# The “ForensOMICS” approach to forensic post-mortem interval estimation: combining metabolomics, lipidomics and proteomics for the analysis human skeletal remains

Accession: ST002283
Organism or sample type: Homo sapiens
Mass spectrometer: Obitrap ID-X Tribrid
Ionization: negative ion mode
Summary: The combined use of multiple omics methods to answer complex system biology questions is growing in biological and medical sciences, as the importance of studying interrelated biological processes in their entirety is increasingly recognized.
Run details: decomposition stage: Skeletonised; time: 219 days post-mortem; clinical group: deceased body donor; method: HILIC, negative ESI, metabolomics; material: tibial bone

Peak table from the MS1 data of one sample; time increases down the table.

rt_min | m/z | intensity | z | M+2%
11.90 | 795.757 | 7.2e4 | - | -
11.92 | 1027.685 | 3.2e4 | - | -
11.92 | 718.714 | 3.2e4 | - | -
11.92 | 897.580 | 2.8e4 | - | -
11.92 | 778.727 | 3.5e4 | - | -
11.93 | 997.682 | 6.0e4 | - | -
11.93 | 796.760 | 5.6e4 | 1 | -
11.93 | 828.584 | 5.4e4 | - | -
11.95 | 895.578 | 5.3e4 | - | -
11.96 | 717.710 | 5.1e4 | - | -
12.01 | 838.614 | 1.0e5 | - | -
12.05 | 998.685 | 4.8e4 | - | -
12.07 | 993.638 | 2.8e4 | - | -
12.08 | 783.757 | 9.2e4 | 1 | -
12.08 | 832.654 | 4.0e4 | - | -
12.08 | 852.602 | 3.6e4 | - | -
12.08 | 377.242 | 3.0e4 | - | -
12.09 | 780.742 | 6.0e4 | - | -
12.09 | 770.712 | 4.1e4 | 1 | 48
12.10 | 824.768 | 5.3e4 | 1 | -
12.11 | 781.745 | 5.2e4 | 1 | -
12.11 | 814.739 | 3.7e4 | 1 | -
12.12 | 908.723 | 4.2e4 | 1 | 42
12.12 | 919.751 | 3.8e4 | - | -
12.14 | 757.741 | 6.7e4 | 1 | -
12.15 | 825.584 | 1.5e5 | - | -
12.15 | 847.667 | 7.0e4 | - | -
12.15 | 918.751 | 5.2e4 | - | -
12.15 | 809.772 | 4.3e4 | 1 | -
12.15 | 1005.794 | 3.8e4 | - | -
12.16 | 833.652 | 1.5e5 | 1 | -
12.16 | 945.645 | 1.3e5 | - | -
12.16 | 938.628 | 1.1e5 | - | -
12.16 | 827.583 | 9.8e4 | - | -
12.16 | 903.598 | 7.0e4 | 1 | -
12.16 | 853.605 | 2.9e4 | 1 | -
12.21 | 786.629 | 6.4e4 | 1 | 17
12.21 | 992.637 | 4.0e4 | - | -
12.22 | 826.586 | 1.1e5 | - | -
12.22 | 848.669 | 5.3e4 | - | -
